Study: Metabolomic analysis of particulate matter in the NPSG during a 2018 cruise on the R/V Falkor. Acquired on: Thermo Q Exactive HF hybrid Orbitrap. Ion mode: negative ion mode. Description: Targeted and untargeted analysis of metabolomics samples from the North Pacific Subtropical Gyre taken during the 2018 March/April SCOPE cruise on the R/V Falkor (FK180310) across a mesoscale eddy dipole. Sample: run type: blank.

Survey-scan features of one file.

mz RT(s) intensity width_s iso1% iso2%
98.024 5 7.7e5 4 - -
108.019 5 7.6e5 5 - -
60.983 5 7.5e5 5 - -
137.035 5 7.0e5 4 - -
187.062 5 6.7e5 6 - -
72.992 5 6.5e5 5 - -
74.024 5 4.2e5 9 - -
96.008 5 4.2e5 4 - -
100.039 5 3.5e5 4 - -
140.046 5 3.0e5 5 - -
143.035 5 1.7e5 17 - -
169.051 5 1.6e5 9 - -
72.008 5 1.4e5 9 - -
128.034 5 1.2e5 9 - -
96.959 7 7.0e5 5 - -
109.941 7 5.2e5 4 - -
146.965 7 4.1e5 4 - -
75.008 7 3.2e5 12 - -
114.935 8 3.3e5 38 - -
122.966 8 3.2e5 7 - -
162.959 8 2.3e5 25 - -
188.939 8 2.1e5 11 - -
228.932 8 1.9e5 42 - -
60.869 9 3.3e5 5 - -
246.930 9 2.2e5 45 - -
61.036 10 2.0e5 11 - -
227.401 10 1.5e5 6 - -
239.140 10 1.1e5 31 - -
201.113 10 9.1e4 8 - -
61.114 11 5.9e5 18 - -
80.011 11 1.6e5 46 - -
241.108 11 9.4e4 7 - -
115.003 11 9.2e4 10 - -
210.078 12 2.7e5 11 - -
60.967 12 2.5e5 13 - -
61.010 12 1.8e5 13 - -
60.974 12 1.3e5 10 - -
122.071 12 9.3e4 11 - -
159.067 13 7.1e5 6 - -
180.957 13 2.5e5 101 - -
135.067 13 1.9e5 8 - -
81.045 14 7.5e5 5 - -
82.029 14 7.1e5 6 - -
136.051 14 6.5e5 7 - -
65.997 14 6.0e5 6 - -
110.035 14 5.5e5 6 - -
111.055 14 4.4e5 5 - -
173.083 14 4.0e5 7 - -
125.035 14 3.4e5 4 - -
213.089 14 3.3e5 12 - -
108.019 14 2.9e5 8 - -
108.056 14 2.7e5 10 - -
165.077 14 2.1e5 8 - -
227.397 14 2.0e5 11 - -
162.078 14 1.8e5 4 - -
108.039 14 1.7e5 10 - -
127.050 14 1.7e5 9 - -
96.008 14 1.7e5 7 - -
152.046 14 1.5e5 8 - -
174.078 14 1.4e5 8 - -
188.093 14 1.2e5 12 - -
154.061 14 1.0e5 8 - -
113.060 14 1.0e5 9 - -
227.093 15 1.2e5 10 - -
199.097 15 1.1e5 8 - -
312.902 16 1.1e5 16 - -
214.080 16 9.7e4 6 - -
157.015 16 9.4e4 15 - -
61.005 17 1.7e5 14 - -
60.957 18 2.5e5 26 - -
213.073 18 1.3e5 11 - -
227.202 18 1.2e5 19 - -
238.949 18 1.1e5 15 - -
60.974 19 1.7e5 42 - -
118.040 21 4.9e5 5 - -
278.133 21 1.3e5 15 - -
61.027 22 2.2e5 20 - -
391.198 23 1.6e5 70 - -
157.086 23 1.4e5 5 - -
113.060 23 1.4e5 32 - -
241.108 23 8.9e4 7 - -
219.087 24 3.0e5 140 - -
307.140 24 1.6e5 45 - -
174.067 24 1.5e5 7 - -
228.089 24 1.2e5 9 - -
273.098 25 1.6e5 33 - -
287.114 25 1.1e5 20 - -
156.942 25 9.3e4 7 - -
185.154 26 1.1e5 21 - -
245.139 26 1.1e5 5 - -
303.145 27 1.3e5 36 - -
213.073 27 1.3e5 11 - -
84.044 27 1.3e5 8 - -
166.061 27 9.9e4 7 - -
68.013 28 7.3e5 12 - -
82.029 28 6.5e5 13 - -
111.055 28 4.8e5 13 - -
114.019 28 3.5e5 16 - -
134.071 28 3.3e5 6 - -
152.046 28 1.3e5 11 - -
